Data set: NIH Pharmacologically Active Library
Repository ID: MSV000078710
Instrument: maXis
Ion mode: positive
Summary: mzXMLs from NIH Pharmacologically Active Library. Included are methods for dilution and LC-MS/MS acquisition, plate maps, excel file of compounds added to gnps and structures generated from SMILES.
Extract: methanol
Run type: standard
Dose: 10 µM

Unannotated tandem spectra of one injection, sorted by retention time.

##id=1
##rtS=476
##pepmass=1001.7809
mz | INTENSITY
998.364 | 17
685.420 | 22
665.436 | 16
664.462 | 40
663.456 | 30
608.388 | 23
607.395 | 49
552.329 | 29
551.328 | 66
496.271 | 25
495.267 | 47
363.176 | 16
343.218 | 16
341.258 | 26
341.188 | 21
339.351 | 26
339.341 | 32
339.251 | 23
338.987 | 15
338.339 | 100
337.106 | 47
328.086 | 14
326.350 | 14
322.300 | 16
256.260 | 25
251.102 | 15
238.049 | 15
184.886 | 15
$$$$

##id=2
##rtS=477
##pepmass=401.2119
mz | INTENSITY
342.025 | 53
326.141 | 38
325.136 | 43
318.140 | 38
305.050 | 39
297.158 | 38
291.077 | 40
283.036 | 43
280.072 | 57
279.090 | 39
278.077 | 100
273.053 | 41
267.061 | 48
264.049 | 60
264.000 | 43
263.051 | 98
260.085 | 46
232.936 | 39
222.019 | 65
218.042 | 68
214.031 | 39
213.964 | 41
196.118 | 40
192.015 | 38
191.141 | 79
175.114 | 39
132.093 | 42
118.969 | 42
$$$$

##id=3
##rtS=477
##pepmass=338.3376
mz | INTENSITY
293.174 | 6
280.197 | 25
257.270 | 44
256.263 | 100
242.864 | 16
236.164 | 25
212.148 | 25
196.208 | 18
196.107 | 23
182.099 | 25
180.175 | 27
172.108 | 28
154.128 | 18
143.073 | 23
139.108 | 32
137.127 | 28
130.120 | 42
123.119 | 26
97.103 | 28
95.082 | 22
93.065 | 32
91.065 | 22
63.045 | 28
$$$$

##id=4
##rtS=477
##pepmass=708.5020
mz | INTENSITY
689.139 | 14
687.486 | 19
687.465 | 22
686.774 | 14
670.470 | 14
663.449 | 25
647.405 | 21
609.401 | 21
608.384 | 39
607.386 | 45
554.341 | 26
553.330 | 32
552.326 | 31
551.324 | 66
496.265 | 36
495.264 | 100
463.233 | 16
440.214 | 26
439.203 | 46
431.090 | 18
423.115 | 14
383.141 | 25
376.820 | 15
375.215 | 14
327.078 | 33
320.135 | 18
277.210 | 14
238.221 | 16
$$$$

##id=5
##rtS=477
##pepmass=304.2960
mz | INTENSITY
281.208 | 22
212.237 | 100
204.168 | 12
184.021 | 22
151.145 | 14
144.079 | 25
92.056 | 27
$$$$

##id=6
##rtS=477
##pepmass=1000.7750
mz | INTENSITY
699.481 | 18
665.463 | 26
664.448 | 23
663.453 | 78
608.415 | 28
607.389 | 76
557.288 | 18
556.340 | 22
552.332 | 19
551.325 | 81
497.280 | 22
496.268 | 48
495.330 | 16
495.261 | 84
494.426 | 19
439.204 | 45
354.017 | 17
339.348 | 47
339.255 | 16
339.108 | 16
338.344 | 100
337.228 | 16
335.208 | 16
335.135 | 17
307.935 | 21
256.267 | 40
226.993 | 19
190.908 | 18
$$$$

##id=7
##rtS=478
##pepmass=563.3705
mz | INTENSITY
561.392 | 56
561.336 | 69
560.559 | 44
560.370 | 44
557.166 | 46
556.772 | 37
546.497 | 39
524.245 | 43
523.388 | 56
514.357 | 42
496.672 | 44
459.266 | 56
439.036 | 50
403.055 | 37
399.801 | 46
393.297 | 49
354.186 | 65
323.276 | 51
313.193 | 53
291.123 | 43
278.102 | 81
255.159 | 71
247.150 | 46
242.958 | 100
240.959 | 67
199.109 | 60
189.080 | 51
142.940 | 56
$$$$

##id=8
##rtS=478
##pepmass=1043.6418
mz | INTENSITY
722.403 | 21
721.370 | 20
720.384 | 20
704.357 | 12
694.903 | 12
694.406 | 17
693.917 | 21
693.416 | 49
692.913 | 32
692.550 | 14
692.416 | 92
691.919 | 69
691.411 | 100
685.442 | 14
665.322 | 13
662.729 | 13
662.436 | 12
648.421 | 17
647.422 | 39
591.364 | 18
535.315 | 14
386.356 | 12
381.335 | 12
379.231 | 13
376.148 | 16
375.253 | 13
363.255 | 12
126.918 | 12
$$$$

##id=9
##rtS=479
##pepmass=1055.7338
mz | INTENSITY
687.443 | 16
686.440 | 53
685.435 | 100
394.300 | 14
393.297 | 63
$$$$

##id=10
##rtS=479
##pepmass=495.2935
mz | INTENSITY
495.299 | 100
493.399 | 6
493.317 | 4
492.171 | 5
476.438 | 4
391.121 | 5
371.411 | 5
343.225 | 4
342.226 | 5
333.312 | 7
318.335 | 4
317.100 | 4
308.801 | 5
292.803 | 5
290.797 | 5
280.317 | 4
274.796 | 5
263.079 | 7
255.124 | 4
253.968 | 5
245.136 | 5
244.031 | 6
237.131 | 5
199.143 | 5
192.070 | 4
190.896 | 5
177.161 | 6
115.060 | 4
$$$$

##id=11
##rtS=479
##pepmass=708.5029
mz | INTENSITY
705.472 | 16
705.454 | 16
696.841 | 16
689.484 | 34
687.479 | 22
670.457 | 20
669.501 | 16
664.442 | 23
663.458 | 21
653.710 | 19
608.392 | 48
607.384 | 60
552.334 | 45
551.325 | 43
496.269 | 27
495.266 | 100
439.209 | 52
438.290 | 16
431.288 | 19
420.115 | 17
386.995 | 16
384.149 | 17
383.137 | 27
382.209 | 17
380.239 | 16
350.084 | 16
327.080 | 19
285.190 | 17
$$$$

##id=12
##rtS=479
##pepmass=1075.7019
mz | INTENSITY
688.445 | 4
687.439 | 16
686.439 | 46
685.436 | 100
414.266 | 11
413.265 | 40
301.142 | 5
$$$$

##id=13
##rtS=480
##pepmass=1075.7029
mz | INTENSITY
687.444 | 9
686.439 | 48
685.435 | 100
414.270 | 13
413.265 | 30
301.141 | 3
$$$$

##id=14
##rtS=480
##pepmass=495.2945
mz | INTENSITY
495.300 | 100
493.461 | 12
493.333 | 18
493.258 | 15
493.227 | 16
491.875 | 14
474.463 | 11
438.277 | 15
437.244 | 12
415.785 | 11
354.830 | 17
351.034 | 17
345.163 | 16
325.872 | 15
318.786 | 14
315.150 | 13
304.191 | 17
287.811 | 14
279.804 | 16
247.770 | 11
240.959 | 17
239.171 | 13
232.234 | 15
219.876 | 19
215.784 | 10
184.889 | 23
172.879 | 11
53.003 | 13
$$$$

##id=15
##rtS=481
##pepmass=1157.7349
mz | INTENSITY
687.442 | 20
686.435 | 59
685.432 | 85
684.006 | 13
664.425 | 12
663.489 | 13
573.163 | 12
503.258 | 12
498.391 | 19
497.303 | 16
497.279 | 19
496.298 | 38
495.732 | 12
495.441 | 13
495.353 | 24
495.301 | 100
494.319 | 14
491.417 | 12
458.438 | 12
393.992 | 12
375.793 | 13
362.921 | 13
331.157 | 14
312.900 | 12
226.947 | 12
218.924 | 12
185.897 | 14
129.992 | 12
$$$$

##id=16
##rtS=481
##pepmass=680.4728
mz | INTENSITY
663.453 | 7
608.387 | 12
607.390 | 20
552.332 | 11
551.326 | 32
497.271 | 5
496.268 | 37
495.263 | 100
441.211 | 4
440.204 | 24
439.203 | 99
384.145 | 11
383.140 | 41
363.172 | 6
327.078 | 16
307.106 | 4
251.046 | 4
$$$$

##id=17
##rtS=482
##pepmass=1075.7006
mz | INTENSITY
724.385 | 6
703.449 | 6
687.440 | 22
686.434 | 49
685.434 | 100
632.035 | 5
608.401 | 5
578.195 | 5
551.321 | 5
469.114 | 6
416.312 | 5
415.302 | 9
414.267 | 17
414.207 | 5
413.323 | 11
413.265 | 72
412.309 | 20
411.344 | 10
411.325 | 14
411.312 | 10
408.495 | 5
386.908 | 5
305.108 | 5
302.146 | 7
301.142 | 8
278.792 | 5
189.014 | 6
79.021 | 6
$$$$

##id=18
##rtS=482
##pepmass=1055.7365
mz | INTENSITY
701.402 | 9
688.428 | 11
687.438 | 11
686.440 | 71
685.431 | 100
684.625 | 8
682.886 | 8
682.216 | 10
651.481 | 9
609.393 | 8
607.371 | 9
495.250 | 8
439.223 | 8
399.204 | 9
397.296 | 18
397.114 | 8
395.198 | 8
393.293 | 39
391.289 | 11
391.281 | 17
389.296 | 9
380.137 | 8
311.226 | 9
310.254 | 12
197.069 | 8
193.149 | 9
149.021 | 23
130.997 | 9
$$$$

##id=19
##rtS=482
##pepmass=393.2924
mz | INTENSITY
391.215 | 18
391.160 | 15
361.167 | 23
299.712 | 5
296.238 | 17
296.208 | 17
295.239 | 22
270.022 | 20
267.757 | 14
265.171 | 23
217.201 | 26
196.107 | 16
150.026 | 25
149.023 | 100
121.027 | 19
119.123 | 8
$$$$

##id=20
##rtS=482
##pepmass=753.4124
mz | INTENSITY
750.502 | 12
722.386 | 10
712.383 | 23
711.377 | 60
710.380 | 52
709.378 | 58
704.339 | 9
695.346 | 14
694.359 | 11
693.375 | 24
693.336 | 11
692.929 | 10
691.415 | 10
687.438 | 12
686.438 | 57
685.433 | 100
655.307 | 11
647.452 | 9
647.414 | 8
637.283 | 7
617.968 | 9
551.321 | 8
518.934 | 8
420.100 | 9
409.759 | 7
388.218 | 7
387.204 | 11
347.189 | 8
$$$$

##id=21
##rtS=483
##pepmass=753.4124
mz | INTENSITY
751.502 | 12
713.372 | 18
712.383 | 34
711.377 | 72
710.371 | 35
709.378 | 64
695.340 | 10
694.337 | 18
693.324 | 10
691.908 | 23
691.419 | 22
687.451 | 14
687.428 | 11
687.413 | 11
686.428 | 51
686.329 | 11
685.427 | 100
653.309 | 11
648.428 | 16
647.410 | 11
647.376 | 11
608.390 | 10
582.384 | 13
387.204 | 12
342.225 | 11
236.059 | 11
143.105 | 10
94.066 | 13
$$$$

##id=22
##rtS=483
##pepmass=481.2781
mz | INTENSITY
481.279 | 100
479.325 | 5
479.255 | 5
474.231 | 7
470.960 | 5
457.989 | 5
448.944 | 7
441.318 | 8
439.309 | 5
439.267 | 5
413.266 | 5
407.368 | 7
393.923 | 6
361.662 | 5
350.161 | 5
323.167 | 4
279.253 | 6
235.151 | 8
233.102 | 4
229.162 | 8
218.105 | 7
217.010 | 5
200.856 | 8
197.063 | 8
164.156 | 7
139.992 | 6
123.118 | 8
$$$$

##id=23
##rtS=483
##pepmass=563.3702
mz | INTENSITY
563.373 | 100
561.861 | 20
561.398 | 20
561.363 | 29
560.367 | 12
544.448 | 19
538.335 | 20
526.331 | 15
523.390 | 14
519.359 | 17
515.284 | 13
513.907 | 13
422.343 | 11
409.138 | 12
354.176 | 15
325.030 | 15
314.107 | 15
277.082 | 12
243.110 | 13
240.964 | 31
239.087 | 16
235.054 | 19
202.082 | 12
168.931 | 18
158.960 | 12
108.076 | 17
107.975 | 12
97.897 | 12
$$$$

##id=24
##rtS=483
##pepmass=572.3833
mz | INTENSITY
569.368 | 49
512.370 | 64
510.812 | 50
454.273 | 55
453.319 | 49
429.247 | 49
413.736 | 51
412.247 | 49
406.108 | 49
401.249 | 45
288.116 | 59
266.138 | 70
265.118 | 47
248.026 | 54
234.166 | 78
220.141 | 59
202.125 | 100
193.132 | 61
177.163 | 51
175.109 | 66
163.118 | 62
159.968 | 58
151.076 | 84
147.068 | 51
121.104 | 43
115.097 | 57
102.134 | 53
93.070 | 75
$$$$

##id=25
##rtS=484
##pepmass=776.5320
mz | INTENSITY
749.475 | 20
671.459 | 22
608.386 | 32
607.404 | 32
607.388 | 44
552.695 | 22
552.338 | 31
551.321 | 33
511.361 | 20
495.260 | 100
491.317 | 22
481.296 | 26
439.272 | 20
439.206 | 29
364.225 | 20
351.899 | 21
346.219 | 28
345.188 | 22
307.022 | 20
299.181 | 25
292.144 | 20
277.066 | 22
188.101 | 28
118.080 | 20
116.104 | 20
115.100 | 28
114.087 | 39
60.067 | 29
$$$$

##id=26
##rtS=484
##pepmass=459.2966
mz | INTENSITY
457.316 | 4
403.242 | 3
349.183 | 6
348.179 | 14
347.174 | 53
292.116 | 21
291.113 | 81
290.853 | 3
267.124 | 4
249.872 | 4
246.126 | 3
236.052 | 25
235.051 | 100
234.291 | 3
217.043 | 4
207.138 | 3
187.100 | 3
173.096 | 3
170.121 | 3
161.130 | 5
159.020 | 11
147.116 | 17
147.096 | 3
142.014 | 4
141.009 | 10
95.050 | 7
81.059 | 3
69.896 | 4
$$$$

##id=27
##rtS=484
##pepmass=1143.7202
mz | INTENSITY
687.435 | 12
686.433 | 47
685.430 | 100
482.284 | 10
481.282 | 21
$$$$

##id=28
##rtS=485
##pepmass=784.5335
mz | INTENSITY
663.454 | 5
607.383 | 7
551.328 | 10
496.268 | 4
495.264 | 12
439.200 | 4
124.086 | 21
123.094 | 16
122.096 | 100
118.123 | 3
107.072 | 4
$$$$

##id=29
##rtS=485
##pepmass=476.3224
mz | INTENSITY
473.311 | 8
407.323 | 8
405.253 | 9
394.199 | 7
371.251 | 11
349.177 | 11
348.177 | 41
347.173 | 72
312.824 | 10
292.118 | 17
291.111 | 75
259.900 | 8
245.939 | 9
239.138 | 9
235.051 | 100
233.883 | 9
222.812 | 10
220.998 | 8
212.106 | 7
212.048 | 9
200.856 | 7
159.021 | 13
131.085 | 8
127.063 | 8
119.086 | 8
95.048 | 9
74.953 | 11
46.068 | 8
$$$$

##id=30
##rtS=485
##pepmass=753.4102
mz | INTENSITY
751.457 | 16
720.349 | 12
712.380 | 29
711.790 | 11
711.372 | 50
710.379 | 47
709.376 | 100
696.359 | 12
695.341 | 25
694.355 | 24
687.435 | 17
686.437 | 42
686.295 | 11
685.435 | 58
659.863 | 12
655.306 | 12
647.420 | 15
641.298 | 12
621.409 | 11
607.395 | 13
531.682 | 17
495.255 | 24
439.202 | 14
387.212 | 15
349.922 | 13
315.054 | 12
298.234 | 11
94.065 | 78
$$$$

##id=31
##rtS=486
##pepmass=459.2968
mz | INTENSITY
457.342 | 19
412.305 | 8
365.188 | 9
348.185 | 7
347.176 | 41
327.660 | 9
326.155 | 7
293.116 | 7
292.115 | 15
291.116 | 67
291.014 | 9
273.102 | 7
253.064 | 9
249.090 | 7
235.052 | 100
229.175 | 7
217.052 | 8
216.083 | 9
202.162 | 9
170.069 | 8
165.058 | 8
159.018 | 12
147.115 | 7
141.010 | 7
139.872 | 10
109.032 | 8
95.048 | 8
67.065 | 8
$$$$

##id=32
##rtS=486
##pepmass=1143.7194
mz | INTENSITY
687.435 | 10
686.436 | 35
685.641 | 3
685.432 | 100
684.703 | 3
663.446 | 5
651.050 | 3
552.327 | 3
483.322 | 4
483.276 | 4
482.286 | 9
481.279 | 22
372.205 | 4
353.395 | 3
342.948 | 3
147.958 | 3
$$$$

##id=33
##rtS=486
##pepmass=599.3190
mz | INTENSITY
599.321 | 100
597.485 | 4
597.378 | 5
596.382 | 5
583.530 | 4
583.304 | 3
579.417 | 3
570.302 | 4
570.216 | 4
549.967 | 3
536.463 | 3
517.348 | 4
514.117 | 3
483.037 | 3
464.243 | 3
433.141 | 4
421.384 | 5
415.772 | 3
406.177 | 3
352.692 | 4
347.912 | 4
317.273 | 3
248.980 | 3
227.950 | 3
226.938 | 4
158.968 | 4
156.945 | 3
80.981 | 4
$$$$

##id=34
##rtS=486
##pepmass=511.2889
mz | INTENSITY
511.295 | 100
508.363 | 11
508.322 | 20
508.314 | 14
508.295 | 11
495.443 | 11
468.796 | 13
467.314 | 11
441.332 | 11
434.107 | 10
431.416 | 12
363.786 | 11
325.297 | 10
323.906 | 12
316.799 | 12
305.178 | 16
296.807 | 9
290.800 | 10
283.290 | 10
279.051 | 12
261.000 | 10
256.196 | 10
246.806 | 12
229.102 | 13
175.142 | 13
158.961 | 12
135.120 | 11
104.964 | 11
$$$$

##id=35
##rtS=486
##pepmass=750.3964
mz | INTENSITY
712.389 | 26
711.376 | 47
711.231 | 9
710.380 | 53
709.378 | 100
696.130 | 9
695.352 | 20
694.360 | 19
693.352 | 28
692.878 | 9
687.434 | 12
686.436 | 39
685.432 | 77
586.380 | 10
572.238 | 9
570.701 | 9
506.182 | 8
440.237 | 9
439.202 | 15
438.798 | 9
422.280 | 12
394.303 | 9
333.059 | 8
331.175 | 8
226.147 | 8
207.063 | 10
203.145 | 9
163.116 | 8
$$$$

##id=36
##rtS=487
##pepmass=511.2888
mz | INTENSITY
511.295 | 100
509.750 | 20
509.377 | 20
494.455 | 19
467.328 | 22
458.217 | 22
399.809 | 19
374.163 | 20
372.198 | 19
363.789 | 21
343.856 | 20
331.197 | 27
319.796 | 17
318.271 | 19
316.799 | 18
289.783 | 19
265.129 | 19
262.872 | 20
251.121 | 17
244.096 | 19
205.184 | 24
189.121 | 20
184.897 | 18
183.113 | 22
137.143 | 22
133.969 | 20
129.983 | 20
107.965 | 22
$$$$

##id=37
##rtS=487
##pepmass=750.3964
mz | INTENSITY
746.844 | 12
721.452 | 10
713.365 | 10
712.385 | 17
711.381 | 74
710.383 | 40
709.380 | 100
709.217 | 11
696.360 | 11
695.340 | 11
694.356 | 27
693.340 | 32
691.402 | 11
686.680 | 10
686.442 | 25
685.436 | 76
676.905 | 10
663.574 | 10
633.438 | 12
609.381 | 9
573.984 | 10
548.126 | 11
485.838 | 12
465.231 | 11
447.291 | 11
439.203 | 16
320.003 | 10
271.103 | 9
$$$$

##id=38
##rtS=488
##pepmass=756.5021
mz | INTENSITY
754.003 | 19
753.468 | 18
713.432 | 25
712.383 | 39
687.426 | 19
686.439 | 64
685.433 | 85
679.802 | 18
677.148 | 20
605.466 | 16
591.613 | 19
532.696 | 17
528.176 | 16
519.262 | 18
480.308 | 17
473.151 | 16
445.684 | 16
439.202 | 28
435.195 | 18
423.184 | 18
353.257 | 17
299.058 | 16
291.755 | 18
253.065 | 20
228.179 | 16
226.960 | 16
95.070 | 22
94.065 | 100
$$$$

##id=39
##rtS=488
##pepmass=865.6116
mz | INTENSITY
863.581 | 66
862.893 | 33
862.602 | 32
765.508 | 34
734.693 | 33
693.462 | 34
685.414 | 31
569.424 | 33
495.272 | 31
466.296 | 37
409.772 | 35
391.818 | 31
290.946 | 33
220.181 | 35
206.191 | 39
204.173 | 62
203.150 | 58
203.130 | 35
203.092 | 34
202.128 | 53
201.144 | 44
201.066 | 36
200.121 | 61
199.125 | 100
184.108 | 31
169.077 | 37
146.970 | 40
83.110 | 40
$$$$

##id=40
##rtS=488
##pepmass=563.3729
mz | INTENSITY
563.377 | 100
561.865 | 26
561.386 | 23
561.285 | 22
560.388 | 15
538.994 | 17
538.393 | 18
525.407 | 22
521.318 | 15
519.348 | 19
493.364 | 18
491.324 | 16
402.915 | 21
363.168 | 22
362.664 | 20
331.226 | 18
329.190 | 17
328.161 | 17
314.109 | 23
304.126 | 16
222.205 | 19
216.926 | 20
184.884 | 18
162.124 | 21
156.076 | 18
155.063 | 15
153.077 | 16
105.077 | 21
$$$$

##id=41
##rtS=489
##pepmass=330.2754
mz | INTENSITY
330.278 | 100
316.251 | 6
315.253 | 13
314.247 | 35
314.105 | 3
310.142 | 4
301.234 | 4
300.871 | 3
300.232 | 8
299.224 | 4
293.293 | 4
268.266 | 4
262.991 | 4
259.184 | 4
258.178 | 4
258.114 | 3
251.039 | 4
246.180 | 4
240.271 | 6
230.152 | 9
216.136 | 7
214.133 | 4
192.147 | 4
185.217 | 5
184.107 | 4
175.087 | 4
174.131 | 5
174.089 | 7
$$$$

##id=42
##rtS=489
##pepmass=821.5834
mz | INTENSITY
819.052 | 19
817.556 | 19
803.858 | 19
700.992 | 18
688.303 | 18
687.460 | 18
686.444 | 27
685.434 | 100
646.939 | 18
591.380 | 17
517.290 | 19
352.902 | 18
346.885 | 18
337.197 | 19
329.200 | 17
266.158 | 18
163.128 | 31
162.127 | 29
161.109 | 60
160.110 | 17
160.067 | 18
159.152 | 17
159.086 | 22
158.098 | 70
137.106 | 17
129.985 | 22
128.082 | 20
101.066 | 18
$$$$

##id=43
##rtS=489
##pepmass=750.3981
mz | INTENSITY
748.510 | 13
747.515 | 22
746.979 | 13
712.381 | 65
711.374 | 75
710.381 | 69
709.377 | 100
695.346 | 33
694.349 | 33
693.343 | 37
691.422 | 14
686.441 | 42
685.435 | 45
681.827 | 14
612.903 | 13
525.193 | 13
466.803 | 16
442.295 | 13
439.946 | 15
422.295 | 18
420.727 | 14
419.242 | 14
395.392 | 16
335.059 | 13
331.161 | 13
303.345 | 19
251.097 | 14
217.108 | 13
$$$$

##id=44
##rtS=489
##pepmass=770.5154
mz | INTENSITY
765.287 | 21
750.847 | 22
712.942 | 23
686.440 | 44
685.434 | 27
663.452 | 29
651.686 | 21
602.345 | 22
551.361 | 23
512.661 | 27
495.236 | 20
477.285 | 19
440.221 | 22
439.203 | 26
400.263 | 19
399.335 | 20
374.093 | 21
268.034 | 21
203.978 | 19
173.128 | 24
160.993 | 26
158.961 | 24
129.985 | 23
111.051 | 19
109.075 | 68
108.081 | 100
97.064 | 19
72.085 | 26
$$$$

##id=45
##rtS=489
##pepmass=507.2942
mz | INTENSITY
505.446 | 14
505.334 | 100
490.397 | 12
488.350 | 13
483.139 | 17
465.282 | 14
420.249 | 15
403.155 | 13
389.792 | 14
379.153 | 17
368.230 | 14
349.169 | 14
344.184 | 15
337.102 | 14
320.231 | 15
294.812 | 15
266.226 | 12
261.798 | 14
257.089 | 15
240.762 | 12
238.079 | 17
236.874 | 18
230.122 | 13
213.751 | 15
193.097 | 19
170.111 | 17
162.093 | 18
95.086 | 17
$$$$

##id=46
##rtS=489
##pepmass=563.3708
mz | INTENSITY
563.377 | 100
561.525 | 9
561.380 | 42
560.534 | 11
560.412 | 12
560.365 | 11
560.261 | 9
545.045 | 10
523.392 | 9
521.391 | 10
510.203 | 13
503.397 | 11
500.374 | 11
489.521 | 9
477.929 | 9
471.731 | 9
449.227 | 14
443.329 | 13
422.660 | 10
386.279 | 14
318.083 | 10
316.197 | 9
283.190 | 15
272.964 | 12
246.187 | 12
232.975 | 13
226.950 | 10
146.023 | 11
$$$$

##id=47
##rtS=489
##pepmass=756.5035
mz | INTENSITY
753.724 | 43
753.019 | 32
725.480 | 28
713.381 | 49
712.396 | 59
711.372 | 61
696.347 | 49
687.450 | 30
686.441 | 100
685.432 | 90
684.106 | 29
665.405 | 37
637.733 | 33
609.385 | 29
607.411 | 45
495.342 | 30
473.259 | 30
427.996 | 31
423.266 | 32
331.157 | 28
258.127 | 46
236.096 | 31
226.951 | 31
223.055 | 28
222.140 | 32
97.078 | 30
94.066 | 92
53.983 | 33
$$$$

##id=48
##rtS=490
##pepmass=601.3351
mz | INTENSITY
601.343 | 100
599.376 | 2
599.332 | 3
597.904 | 2
593.669 | 2
586.979 | 2
580.962 | 2
566.043 | 1
555.697 | 2
545.511 | 1
518.392 | 2
509.889 | 1
499.413 | 2
498.284 | 2
496.293 | 3
403.439 | 2
384.142 | 1
341.219 | 2
309.127 | 2
305.759 | 2
287.254 | 2
281.138 | 2
232.211 | 2
185.030 | 1
158.971 | 2
151.961 | 2
149.135 | 1
128.955 | 1
$$$$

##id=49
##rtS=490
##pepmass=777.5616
mz | INTENSITY
777.570 | 100
774.493 | 6
759.517 | 6
705.808 | 6
681.428 | 5
663.450 | 9
619.495 | 5
607.392 | 6
553.349 | 8
551.329 | 9
539.373 | 6
505.893 | 5
496.331 | 6
496.281 | 8
495.267 | 14
452.787 | 6
429.089 | 6
371.239 | 5
351.229 | 5
302.237 | 6
301.203 | 7
258.012 | 5
231.084 | 5
186.123 | 6
128.951 | 5
116.106 | 6
114.094 | 6
108.083 | 5
$$$$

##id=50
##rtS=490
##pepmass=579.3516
mz | INTENSITY
576.868 | 14
576.421 | 17
576.378 | 22
506.297 | 30
505.287 | 62
450.225 | 51
449.225 | 100
395.175 | 15
394.172 | 18
393.162 | 57
392.292 | 15
391.897 | 16
390.457 | 16
338.111 | 23
337.099 | 41
329.880 | 19
316.107 | 15
315.115 | 25
299.146 | 16
296.274 | 19
261.139 | 16
240.957 | 15
240.089 | 15
213.118 | 15
191.946 | 15
179.087 | 16
132.091 | 18
115.090 | 17
$$$$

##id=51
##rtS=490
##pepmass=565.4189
mz | INTENSITY
565.423 | 100
563.428 | 25
563.375 | 96
563.158 | 19
563.055 | 17
562.460 | 14
562.392 | 20
562.342 | 18
562.181 | 15
561.275 | 16
559.306 | 15
539.757 | 13
527.403 | 15
523.373 | 13
462.835 | 21
457.246 | 14
343.901 | 17
330.120 | 22
288.135 | 15
275.116 | 15
268.159 | 13
202.123 | 15
175.918 | 15
135.044 | 15
123.112 | 16
122.101 | 18
117.090 | 14
63.011 | 14
$$$$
